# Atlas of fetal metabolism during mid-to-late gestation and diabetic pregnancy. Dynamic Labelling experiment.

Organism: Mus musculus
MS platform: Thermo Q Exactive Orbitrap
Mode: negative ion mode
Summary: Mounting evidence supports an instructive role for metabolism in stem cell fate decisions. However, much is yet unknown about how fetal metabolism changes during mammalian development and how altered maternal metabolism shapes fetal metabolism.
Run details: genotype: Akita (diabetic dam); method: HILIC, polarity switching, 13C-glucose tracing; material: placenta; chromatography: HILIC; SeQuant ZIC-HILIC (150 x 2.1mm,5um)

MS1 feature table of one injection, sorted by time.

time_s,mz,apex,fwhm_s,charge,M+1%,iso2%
911,582.7822,8.4e3,50,-,-,-
914,131.0350,2.0e4,67,-,-,-
914,87.0549,8.2e3,47,-,-,-
914,120.0439,6.9e3,34,-,-,-
914,276.9428,6.9e3,37,-,-,-
917,397.8362,1.2e4,252,-,-,-
917,172.9910,8.1e3,57,-,-,-
917,169.1218,6.7e3,54,-,-,-
917,152.0007,6.4e3,20,-,-,-
921,259.9196,1.1e4,500,-,-,-
921,140.9847,7.9e3,27,-,-,-
921,97.0280,7.3e3,67,-,-,-
921,262.1438,7.0e3,40,-,-,-
924,380.8607,1.8e4,266,-,-,-
924,340.8668,8.3e3,20,-,-,-
924,260.8786,7.1e3,50,-,-,-
927,257.9235,1.6e4,497,-,-,-
927,385.8591,1.4e4,329,-,-,-
927,343.8692,1.1e4,83,-,-,-
927,456.8254,9.4e3,50,-,-,-
927,250.0355,9.2e3,183,-,-,-
927,95.9841,7.3e3,43,-,-,-
927,178.9016,7.1e3,16,-,-,-
927,484.8775,6.7e3,17,-,-,-
931,520.8070,1.9e4,339,-,-,-
931,274.8793,9.4e3,170,-,-,-
931,220.9473,8.3e3,30,-,-,-
934,237.8699,8.7e3,57,-,-,-
934,141.0289,8.3e3,81,-,-,-
934,396.8331,7.6e3,34,-,-,-
934,438.8634,7.3e3,17,-,-,-
934,145.9819,7.2e3,27,-,-,-
934,149.0592,7.1e3,40,-,-,-
937,248.0787,7.9e3,43,-,-,-
937,172.9487,7.0e3,27,-,-,-
937,210.0789,6.8e3,30,-,-,-
937,109.0279,6.7e3,30,-,-,-
941,542.7893,1.4e4,247,-,-,-
941,523.9371,7.6e3,30,-,-,-
944,172.1409,6.5e3,33,-,-,-
951,326.1863,2.0e4,836,-,-,-
951,221.1169,8.8e3,176,-,-,-
951,296.9066,8.7e3,80,-,-,-
951,72.9682,7.6e3,70,-,-,-
954,156.1014,8.8e3,50,-,-,-
954,192.1015,8.5e3,27,-,-,-
954,172.9911,7.9e3,43,-,-,-
954,260.1281,7.7e3,46,-,-,-
957,196.9087,8.3e3,47,-,-,-
957,234.8709,8.1e3,70,-,-,-
957,240.9486,7.5e3,20,-,-,-
957,178.9017,6.8e3,20,-,-,-
957,198.9652,6.7e3,17,-,-,-
961,498.7983,1.5e4,532,-,-,-
961,378.8559,8.8e3,80,-,-,-
961,281.1495,7.7e3,60,-,-,-
964,476.8171,3.1e4,355,1,26,-
964,238.8688,8.9e3,77,-,-,-
967,436.8248,5.4e4,515,-,-,-
967,166.0602,2.5e4,50,-,-,-
967,290.8872,1.0e4,174,-,-,-
967,176.0450,8.4e3,43,-,-,-
967,338.9873,8.2e3,43,-,-,-
967,203.0558,7.0e3,50,-,-,-
971,482.8226,1.5e4,388,-,-,-
971,190.0720,8.8e3,43,-,-,-
971,153.0905,8.2e3,23,-,-,-
971,276.9428,7.4e3,20,-,-,-
971,126.0293,7.2e3,56,-,-,-
974,123.9005,9.7e3,90,-,-,-
974,125.0592,8.7e3,90,-,-,-
977,145.9819,7.8e3,23,-,-,-
977,153.0290,7.6e3,40,-,-,-
977,71.0123,7.5e3,17,-,-,-
977,470.8509,7.4e3,23,-,-,-
981,326.8502,6.5e3,33,-,-,-
984,334.8840,7.8e3,33,-,-,-
987,458.8055,9.3e3,90,-,-,-
987,340.8667,7.4e3,50,-,-,-
990,281.1495,7.6e3,17,-,-,-
994,300.9155,1.3e4,309,-,-,-
997,200.1723,9.1e3,53,-,-,-
997,321.8937,7.9e3,37,-,-,-
997,135.0799,7.9e3,33,-,-,-
997,149.0341,7.4e3,43,-,-,-
1000,536.7825,1.2e4,204,-,-,-
1000,540.7978,9.5e3,56,-,-,-
1000,221.0806,8.5e3,93,-,-,-
1000,211.1325,8.1e3,30,-,-,-
1000,178.0528,6.7e3,20,-,-,-
1004,124.0058,5.2e4,16,-,-,-
1004,134.8930,2.9e4,16,-,-,-
1004,392.8329,2.4e4,502,-,-,-
1004,286.9107,1.8e4,76,-,-,-
1004,220.8858,1.1e4,250,-,-,-
1004,152.0007,8.6e3,53,-,-,-
1007,166.0602,2.3e4,43,-,-,-
1007,210.9302,1.8e4,83,-,-,-
1007,246.0561,1.0e4,43,-,-,-
1017,208.9332,3.9e4,76,-,-,-
1017,288.9078,9.6e3,40,-,-,-
1017,116.0701,7.8e3,70,-,-,-
1020,414.8559,8.6e3,53,-,-,-
1024,339.1982,3.0e4,809,-,-,-
1024,156.1014,8.2e3,116,-,-,-
1024,461.1581,7.6e3,53,-,-,-
1030,370.8503,1.8e4,453,-,-,-
1030,103.0385,8.7e3,80,-,-,-
1030,203.0919,8.2e3,30,-,-,-
1034,358.8467,9.9e3,133,-,-,-
1034,125.0592,9.0e3,99,-,-,-
1037,414.8432,7.3e4,512,1,22,-
1037,122.0343,4.2e4,117,-,-,-
1037,312.1708,2.2e4,823,-,-,-
1037,374.8509,1.2e4,270,-,-,-
1037,458.8501,1.0e4,235,-,-,-
1037,133.0585,9.4e3,40,-,-,-
1037,237.8699,9.3e3,56,-,-,-
1037,162.0294,8.3e3,57,-,-,-
1037,378.8555,8.2e3,30,-,-,-
1044,188.0338,3.1e4,698,-,-,-
1044,343.0620,9.2e3,109,-,-,-
1047,393.9549,9.0e3,63,-,-,-
1047,149.0592,8.7e3,90,-,-,-
1047,210.9249,7.3e3,20,-,-,-
1050,496.8342,1.5e4,473,-,-,-
1050,144.1095,1.3e4,834,-,-,-
1050,110.0708,1.2e4,445,-,-,-
1050,98.0344,9.2e3,56,-,-,-
1050,260.1281,8.7e3,80,-,-,-
1050,234.8709,8.0e3,57,-,-,-
1050,380.8732,7.5e3,30,-,-,-
1050,196.9272,7.4e3,33,-,-,-
1054,452.7989,1.4e4,423,-,-,-
1054,277.1831,1.3e4,672,-,-,-
1054,274.8793,8.6e3,67,-,-,-
1054,116.0782,8.1e3,27,-,-,-
1057,430.8166,1.4e4,426,-,-,-
1057,466.8666,9.7e3,50,-,-,-
1057,567.8379,8.5e3,33,-,-,-
1057,220.8858,7.8e3,23,-,-,-
1057,272.9285,7.4e3,30,-,-,-
1060,352.8401,1.7e4,469,-,-,-
1060,454.8357,1.4e4,372,-,-,-
1060,93.0079,8.9e3,50,-,-,-
1060,215.0550,7.7e3,46,-,-,-
1064,354.9198,1.2e4,166,-,-,-
1064,172.9910,8.6e3,149,-,-,-
1064,386.1804,7.6e3,16,-,-,-
1064,183.0658,7.6e3,43,-,-,-
1067,294.9228,8.7e3,40,-,-,-
1067,184.9365,8.7e3,220,-,-,-
1067,183.1011,8.5e3,500,-,-,-
1070,166.0602,2.9e4,60,-,-,-
1070,416.8303,1.3e4,258,-,-,-
1070,356.8646,1.1e4,283,-,-,-
1070,217.0715,7.3e3,30,-,-,-
1070,137.0453,7.2e3,20,-,-,-
1074,358.8910,9.7e3,119,-,-,-
1074,281.2474,9.6e3,99,-,-,-
1074,140.9847,8.4e3,17,-,-,-
1074,154.0493,7.7e3,30,-,-,-
1077,114.9347,7.5e3,56,-,-,-
1083,157.0602,1.0e4,508,-,-,-
1087,94.9760,1.9e4,99,-,-,-
1087,518.8159,1.1e4,282,-,-,-
1087,96.0552,7.8e3,89,-,-,-
1090,396.8332,9.1e3,43,-,-,-
1090,327.9836,7.0e3,30,-,-,-
1093,153.0653,3.0e4,36,-,-,-
1093,94.9946,1.1e4,23,-,-,-
1093,269.2111,1.0e4,119,-,-,-
1093,118.9500,8.7e3,60,-,-,-
1093,149.0592,8.4e3,40,-,-,-
1093,458.8059,7.7e3,16,-,-,-
1097,567.8377,1.1e4,122,-,-,-
1097,142.0394,7.5e3,40,-,-,-
1100,96.9912,8.8e3,63,-,-,-
1100,536.7819,8.3e3,43,-,-,-
1103,366.8495,1.6e4,422,-,-,-
1103,540.7982,8.9e3,63,-,-,-
1103,461.1582,7.5e3,30,-,-,-
1103,416.8402,7.4e3,27,-,-,-
1103,156.9625,7.1e3,30,-,-,-
1107,260.1282,8.7e3,30,-,-,-
1110,191.0923,8.0e3,30,-,-,-
1113,134.8930,1.4e4,66,-,-,-
1113,312.9022,1.3e4,440,-,-,-
1113,240.9486,1.0e4,93,-,-,-
1113,305.2141,8.4e3,37,-,-,-
1113,137.0228,8.4e3,195,-,-,-
1113,474.8214,7.4e3,53,-,-,-
1117,514.8143,1.1e4,63,-,-,-
1117,184.0606,9.3e3,99,-,-,-
1120,652.7577,1.4e4,335,-,-,-
1120,238.8688,1.2e4,228,-,-,-
1120,358.8466,1.1e4,119,-,-,-
1120,314.8965,7.3e3,37,-,-,-
1120,139.0133,6.9e3,33,-,-,-
1123,336.8663,1.2e5,512,-,-,-
1123,378.8559,1.1e4,63,-,-,-
1123,105.0542,1.0e4,79,-,-,-
1123,119.0599,7.7e3,43,-,-,-
1127,240.8695,1.5e4,286,-,-,-
1127,210.9302,1.4e4,86,-,-,-
1127,569.9349,1.1e4,364,-,-,-
1127,380.8730,7.4e3,33,-,-,-
1130,118.0074,1.6e5,451,-,-,-
1130,354.8768,9.0e4,502,-,-,-
1130,377.8403,1.3e4,307,-,-,-
1130,116.0782,7.9e3,26,-,-,-
1133,109.0279,8.8e3,60,-,-,-
1133,103.0385,8.3e3,66,-,-,-
1136,255.9174,2.7e4,465,-,-,-
1140,208.9332,3.2e4,92,-,-,-
1140,358.8905,7.7e3,39,-,-,-
1143,374.8509,1.2e4,82,-,-,-
1143,154.0494,8.6e3,13,-,-,-
1146,574.7808,1.1e4,39,-,-,-
1146,208.0964,1.0e4,502,-,-,-
1146,234.9560,8.4e3,63,-,-,-
1146,272.9286,8.4e3,33,-,-,-
1149,337.8657,2.1e4,492,-,-,-
1149,286.9107,1.4e4,89,-,-,-
1149,182.9871,1.1e4,560,-,-,-
1149,380.8606,7.6e3,20,-,-,-
1153,394.8582,1.1e4,208,-,-,-
1153,166.0471,1.1e4,20,-,-,-
1156,94.9883,1.1e4,242,-,-,-
1156,85.0392,9.2e3,36,-,-,-
1156,343.0620,8.9e3,26,-,-,-
1156,570.8095,8.9e3,29,-,-,-
1156,195.0499,8.1e3,39,-,-,-
1159,386.8458,1.2e4,248,-,-,-
1159,176.8938,1.1e4,157,-,-,-
1163,338.8630,1.2e4,366,-,-,-
1163,234.8708,1.0e4,66,-,-,-
1163,252.9508,9.5e3,39,-,-,-
1163,305.2142,9.3e3,33,-,-,-
1163,398.8387,8.9e3,26,-,-,-
1166,315.8839,4.0e4,469,-,-,-
1166,192.0216,1.7e4,193,-,-,-
1166,354.9196,1.2e4,219,-,-,-
1166,132.0187,9.9e3,43,-,-,-
1166,314.8968,8.6e3,26,-,-,-
1169,214.9252,2.3e4,398,-,-,-
1169,358.8786,8.6e3,33,-,-,-
1169,208.0964,8.4e3,16,-,-,-
1172,226.1073,9.3e3,36,-,-,-
1176,274.8794,1.0e4,92,-,-,-
1176,248.0784,9.6e3,42,-,-,-
1176,128.0701,8.1e3,23,-,-,-
1179,518.8161,1.2e4,72,-,-,-
1179,297.2422,8.6e3,39,-,-,-
1179,181.0603,8.4e3,29,-,-,-
1182,150.0003,8.3e3,29,-,-,-
1186,630.7755,2.2e4,342,-,-,-
1186,199.1324,9.9e3,98,-,-,-
1186,469.9758,9.7e3,228,-,-,-
1186,418.8577,8.8e3,56,-,-,-
1186,259.9195,8.6e3,26,-,-,-
1186,210.9247,7.7e3,46,-,-,-
1189,370.8917,3.3e4,302,-,-,-
1189,136.9475,2.7e4,398,-,-,-
1189,276.9252,1.8e4,272,-,-,-
1189,389.8897,1.2e4,101,-,-,-
1189,88.9865,1.2e4,124,-,-,-
1189,343.0618,1.1e4,65,-,-,-
1189,72.9916,1.0e4,95,-,-,-
1189,156.1014,9.2e3,23,-,-,-
1192,566.8379,3.8e4,316,-,-,-
1195,392.8616,7.8e4,469,-,-,-
1195,251.9460,4.2e4,398,1,25,-
1195,334.8838,1.1e4,279,-,-,-
1199,191.0182,1.3e5,273,-,-,-
1199,466.8667,1.9e4,82,-,-,-
1199,198.9652,1.5e4,339,-,-,-
1199,198.9481,1.2e4,72,-,-,-
1199,394.8581,1.0e4,39,-,-,-
1199,358.8904,9.0e3,36,-,-,-
1199,221.1170,8.5e3,16,-,-,-
1202,484.8773,7.5e4,98,1,29,-
1202,111.0072,3.1e4,190,-,-,-
1202,411.0878,2.3e4,141,-,-,-
1202,94.9945,1.4e4,69,-,-,-
1202,441.8498,1.2e4,33,-,-,-
1202,220.9473,1.2e4,395,-,-,-
1202,124.9898,1.2e4,518,-,-,-
1202,205.1584,1.1e4,121,-,-,-
1202,548.8274,1.0e4,79,-,-,-
1202,274.9171,9.0e3,46,-,-,-
1202,156.9471,9.0e3,52,-,-,-
1202,156.9624,8.5e3,49,-,-,-
1202,386.1802,8.1e3,49,-,-,-
1205,448.8689,4.2e4,305,1,26,-
1205,488.8610,2.9e4,329,-,-,-
1205,252.9434,2.8e4,332,-,-,-
1205,430.8581,2.6e4,203,-,-,-
1205,94.9823,1.9e4,55,-,-,-
1205,436.8676,1.4e4,372,-,-,-
1205,237.8699,1.2e4,134,-,-,-
1208,139.0054,1.3e5,565,-,-,-
1208,330.8582,2.6e4,339,-,-,-
1208,432.8965,1.7e4,316,-,-,-
1208,274.8908,1.5e4,282,-,-,-
1208,662.8261,1.2e4,197,-,-,-
1208,562.8540,1.2e4,69,-,-,-
1208,234.8710,9.7e3,23,-,-,-
1212,232.9357,1.3e5,388,-,-,-
1212,486.8743,1.6e4,91,-,-,-
1212,174.9656,1.5e4,358,-,-,-
1212,276.9426,1.3e4,329,-,-,-
1212,412.8607,1.2e4,470,-,-,-
1212,310.8842,8.9e3,72,-,-,-
1215,296.8737,2.8e4,466,-,-,-
1215,547.9527,1.6e4,455,-,-,-
1215,291.0823,1.4e4,190,-,-,-
1215,454.8355,1.1e4,131,-,-,-
1215,492.8604,1.1e4,118,-,-,-
1215,176.0562,9.4e3,78,-,-,-
1218,310.9131,4.9e4,352,-,-,-
1218,292.9151,4.8e4,312,-,-,-
1218,332.8951,4.1e4,462,-,-,-
1218,270.8924,2.0e4,339,-,-,-
1218,644.8153,1.5e4,326,-,-,-
1218,409.8969,1.1e4,55,-,-,-
1218,125.0957,9.1e3,23,-,-,-
1221,388.8900,5.3e4,137,-,-,-
1221,352.8815,2.9e4,223,-,-,-
1221,316.8812,2.5e4,469,-,-,-
1221,354.9017,2.2e4,313,-,-,-
1221,147.0293,1.2e4,23,-,-,-
1221,358.8786,1.1e4,30,-,-,-
1221,172.9910,9.9e3,46,-,-,-
1221,292.8737,9.1e3,39,-,-,-
1225,526.8458,2.3e4,190,-,-,-
1225,392.8740,2.1e4,282,-,-,-
1225,507.9603,1.4e4,270,-,-,-
1225,214.9375,1.3e4,282,-,-,-
1225,525.9708,1.1e4,335,-,-,-
1225,177.0906,9.2e3,78,-,-,-
1225,229.0710,8.5e3,33,-,-,-
1228,154.9705,9.9e4,308,-,-,-
1228,552.7991,2.3e4,342,-,-,-
1228,393.8609,2.1e4,399,-,-,-
1228,470.8510,1.8e4,325,-,-,-
1228,233.9353,1.5e4,349,-,-,-
1228,183.0658,1.1e4,75,-,-,-
1228,224.9145,9.4e3,105,-,-,-
1231,232.9480,3.6e4,299,-,-,-
1231,194.9632,2.6e4,325,-,-,-
1231,256.9146,2.1e4,469,-,-,-
1231,208.0963,9.2e3,23,-,-,-
1234,76.9809,1.9e4,398,-,-,-
1234,156.9550,1.9e4,144,-,-,-
1234,510.8735,1.8e4,336,-,-,-
1234,191.0923,1.1e4,23,-,-,-
1234,432.8538,1.0e4,323,-,-,-
1238,416.8302,1.1e4,19,-,-,-
1238,109.0279,9.6e3,29,-,-,-
1241,155.9577,3.4e4,362,-,-,-
1241,192.0763,1.1e4,33,-,-,-
1241,458.8497,1.0e4,36,-,-,-
1241,358.8901,1.0e4,23,-,-,-
1244,146.9858,9.3e3,26,-,-,-
1251,492.8330,2.5e4,352,-,-,-
1251,147.0293,1.2e4,65,-,-,-
1251,168.0763,1.0e4,26,-,-,-
1251,230.0670,9.0e3,13,-,-,-
1254,410.8839,1.9e4,329,-,-,-
1254,185.0450,1.1e4,78,-,-,-
1254,109.0028,9.7e3,46,-,-,-
1254,124.0136,9.2e3,23,-,-,-
1254,124.0058,8.9e3,26,-,-,-
1254,242.1027,8.6e3,56,-,-,-
1257,207.0872,1.2e4,72,-,-,-
1257,155.0809,1.1e4,101,-,-,-
1260,173.9683,2.2e4,328,-,-,-
1260,398.8386,9.9e3,23,-,-,-
1264,131.0698,1.1e4,762,-,-,-
1267,156.9548,1.7e4,59,-,-,-
1267,567.8374,1.2e4,62,-,-,-
1267,204.0874,1.1e4,91,-,-,-
1267,574.7798,1.0e4,69,-,-,-
1267,153.0905,8.9e3,29,-,-,-
1270,414.8559,1.5e4,315,-,-,-
1270,377.8400,1.2e4,26,-,-,-
1277,241.2160,1.0e4,118,-,-,-
1277,126.0657,8.5e3,62,-,-,-
1280,208.9331,1.7e4,82,-,-,-
1280,94.9883,1.5e4,173,-,-,-
1280,507.9602,1.4e4,82,-,-,-
1280,166.0469,1.3e4,137,-,-,-
1280,374.8508,1.1e4,62,-,-,-
1280,260.9278,1.1e4,85,-,-,-
1280,215.0916,1.1e4,209,-,-,-
1280,146.9857,9.9e3,29,-,-,-
1280,292.8737,9.2e3,16,-,-,-
1283,394.8579,9.8e3,13,-,-,-
1283,234.9559,9.7e3,16,-,-,-
